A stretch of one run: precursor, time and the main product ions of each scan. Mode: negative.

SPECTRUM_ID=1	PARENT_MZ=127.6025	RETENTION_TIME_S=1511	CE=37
n  peak_mz  Relative
1  72.4158  100
2  80.5279  62
3  89.7580  59
4  94.2001  55
5  99.0140  63

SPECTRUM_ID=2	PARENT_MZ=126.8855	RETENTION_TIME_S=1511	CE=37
n  peak_mz  Relative
1  126.9052  100
2  127.0513  1

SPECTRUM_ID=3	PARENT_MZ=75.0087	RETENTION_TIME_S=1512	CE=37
n  peak_mz  Relative
1  72.9932  7
2  75.0088  100

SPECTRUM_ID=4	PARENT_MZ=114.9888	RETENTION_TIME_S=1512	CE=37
n  peak_mz  Relative
1  59.6477  13
2  63.4393  14
3  84.4541  11
4  85.7986  11
5  102.9890  100

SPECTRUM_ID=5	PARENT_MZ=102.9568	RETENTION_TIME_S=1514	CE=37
n  peak_mz  Relative
1  57.0343  8
2  59.0137  100
3  72.9873  9

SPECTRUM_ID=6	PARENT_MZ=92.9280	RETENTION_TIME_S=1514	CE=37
n  peak_mz  Relative
1  50.8580  98
2  64.8104  100
3  73.3830  93
4  73.5758  92
5  82.2838  95
6  90.7399  93

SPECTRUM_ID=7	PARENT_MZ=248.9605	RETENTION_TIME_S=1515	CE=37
n  peak_mz  Relative
1  98.9491  100
2  112.9855  2
3  126.9052  11

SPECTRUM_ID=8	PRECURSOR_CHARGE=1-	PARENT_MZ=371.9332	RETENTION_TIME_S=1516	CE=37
n  peak_mz  Relative
1  126.9052  100

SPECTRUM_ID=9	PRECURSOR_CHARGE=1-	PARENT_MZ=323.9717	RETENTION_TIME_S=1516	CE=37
n  peak_mz  Relative
1  58.7550  3
2  72.8406  3
3  89.5634  3
4  92.7534  3
5  126.9051  100
6  135.2459  3
7  265.6154  3

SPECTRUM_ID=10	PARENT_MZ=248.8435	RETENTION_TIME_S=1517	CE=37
n  peak_mz  Relative
1  98.9491  100
2  112.9859  2
3  126.9051  11
4  248.8435  18

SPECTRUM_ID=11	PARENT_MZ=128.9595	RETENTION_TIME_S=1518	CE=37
n  peak_mz  Relative
1  52.7566  93
2  53.8415  97
3  57.9708  98
4  59.6711  82
5  62.3473  87
6  91.5617  87
7  97.8572  100

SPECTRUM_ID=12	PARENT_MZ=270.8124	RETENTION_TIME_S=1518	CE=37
n  peak_mz  Relative
1  126.9051  100

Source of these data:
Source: Mus musculus
Acquired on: Thermo Q Exactive Plus Orbitrap
Sample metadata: time: 60 min after glutamine; genotype: wild type; treatment: 5 mM glutamine resupply after glutamine-free medium; material: primary hepatocytes; chromatography: Other; HILICpak VT50 2D column (150 mm x 2.0 mm, 5 µm particle size, Shodex, Japan)
Title: GLS2KO vs WT mouse hepatocytes
